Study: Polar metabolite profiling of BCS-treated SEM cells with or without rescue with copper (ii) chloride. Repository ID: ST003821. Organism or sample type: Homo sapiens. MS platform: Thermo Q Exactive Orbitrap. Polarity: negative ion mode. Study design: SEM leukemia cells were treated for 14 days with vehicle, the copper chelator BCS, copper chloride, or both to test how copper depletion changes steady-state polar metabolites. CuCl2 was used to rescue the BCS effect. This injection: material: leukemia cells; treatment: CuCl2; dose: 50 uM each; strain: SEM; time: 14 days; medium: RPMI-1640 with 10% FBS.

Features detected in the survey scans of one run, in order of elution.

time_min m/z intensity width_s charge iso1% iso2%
18.56 844.728 1.8e6 20 - - -
18.56 453.850 1.8e6 19 - - -
18.56 80.012 1.5e6 32 - - -
18.56 416.899 1.4e6 20 - - -
18.56 802.742 1.3e6 19 - - -
18.56 190.955 1.2e6 26 - - -
18.56 666.282 1.1e6 9 2 46 -
18.56 296.920 1.0e6 20 - - -
18.56 309.951 9.9e5 23 - - -
18.56 754.088 9.8e5 18 - - -
18.56 686.281 7.7e5 14 - - -
18.56 362.891 7.4e5 22 - - -
18.56 182.989 7.4e5 31 - - -
18.56 580.313 6.9e5 13 - - -
18.56 633.297 6.0e5 19 2 80 -
18.56 220.179 4.7e5 9 - - -
18.56 898.211 3.4e5 7 - - -
18.56 408.884 3.1e5 18 - - -
18.56 182.005 3.0e5 9 - - -
18.56 124.972 3.0e5 29 - - -
18.56 186.972 2.5e5 13 - - -
18.56 588.836 2.3e5 19 - - -
18.56 412.886 2.1e5 28 - - -
18.56 386.881 2.0e5 17 - - -
18.56 157.087 2.0e5 6 - - -
18.56 419.867 2.0e5 6 - - -
18.56 240.950 1.9e5 19 - - -
18.56 230.947 1.7e5 13 - - -
18.56 394.851 1.3e5 23 - - -
18.56 481.888 1.3e5 16 - - -
18.56 262.908 1.2e5 4 - - -
18.58 613.302 7.4e5 16 - - -
18.58 449.861 3.2e5 16 - - -
18.58 294.869 2.3e5 23 - - -
18.58 402.872 1.6e6 20 - - -
18.58 171.960 1.2e6 25 - - -
18.58 758.759 1.1e6 18 - - -
18.58 203.987 9.0e5 22 - - -
18.58 931.697 7.7e5 18 1 31 -
18.58 772.250 6.7e5 13 - - -
18.58 402.884 6.7e5 16 - - -
18.58 190.944 6.3e5 26 - - -
18.58 739.763 5.6e5 13 - - -
18.58 792.246 4.2e5 15 - - -
18.58 156.955 3.8e5 22 - - -
18.58 866.724 3.6e5 12 - - -
18.58 548.829 3.6e5 21 - - -
18.58 99.006 3.2e5 19 - - -
18.58 878.716 3.0e5 9 - - -
18.58 931.194 3.0e5 12 - - -
18.58 707.773 2.8e5 18 - - -
18.58 754.423 2.6e5 16 - - -
18.58 760.757 2.4e5 16 - - -
18.58 164.978 2.4e5 20 - - -
18.58 951.195 1.9e5 7 - - -
18.58 692.786 1.7e5 20 - - -
18.58 334.730 1.7e5 13 - - -
18.58 620.816 1.5e5 17 - - -
18.58 388.887 1.4e5 13 - - -
18.58 189.009 1.3e5 18 - - -
18.58 474.847 1.2e5 9 - - -
18.58 377.909 1.2e5 7 - - -
18.60 686.781 4.4e5 18 - - -
18.60 334.854 2.5e5 6 - - -
18.61 230.936 1.6e6 25 - - -
18.61 296.907 9.2e5 20 - - -
18.61 295.405 7.3e5 19 - - -
18.61 719.266 6.9e5 19 - - -
18.61 176.976 5.3e5 23 - - -
18.61 895.373 5.0e5 16 - - -
18.61 266.929 4.5e5 38 - - -
18.61 378.886 4.2e5 20 - - -
18.61 372.894 4.0e5 31 - - -
18.61 356.904 3.4e5 19 - - -
18.61 142.982 2.9e5 28 - - -
18.61 590.815 2.7e5 20 - - -
18.61 402.372 2.1e5 9 - - -
18.61 400.653 1.8e5 9 - - -
18.61 84.991 1.5e5 10 - - -
18.61 100.219 1.3e5 9 - - -
18.63 673.799 1.9e5 16 - - -
18.63 162.953 8.5e5 16 - - -
18.63 950.694 6.8e5 22 - - -
18.63 117.019 1.9e5 7 - - -
18.63 102.990 1.6e5 22 - - -
18.63 349.389 1.5e5 6 - - -
18.63 364.992 1.3e5 9 - - -
18.63 243.979 1.2e5 8 - - -
18.65 417.861 1.5e5 6 - - -
18.65 162.967 7.5e5 13 - - -
18.65 373.885 2.8e5 9 - - -
18.65 439.863 1.9e5 9 - - -
18.65 222.915 1.5e5 4 - - -
18.65 376.886 1.5e5 15 - - -
18.65 403.879 1.4e5 4 - - -
18.68 237.932 7.0e5 23 - - -
18.68 207.953 6.2e5 25 - - -
18.68 154.947 3.3e5 15 - - -
18.68 167.961 3.1e5 29 - - -
18.68 188.931 2.9e5 12 - - -
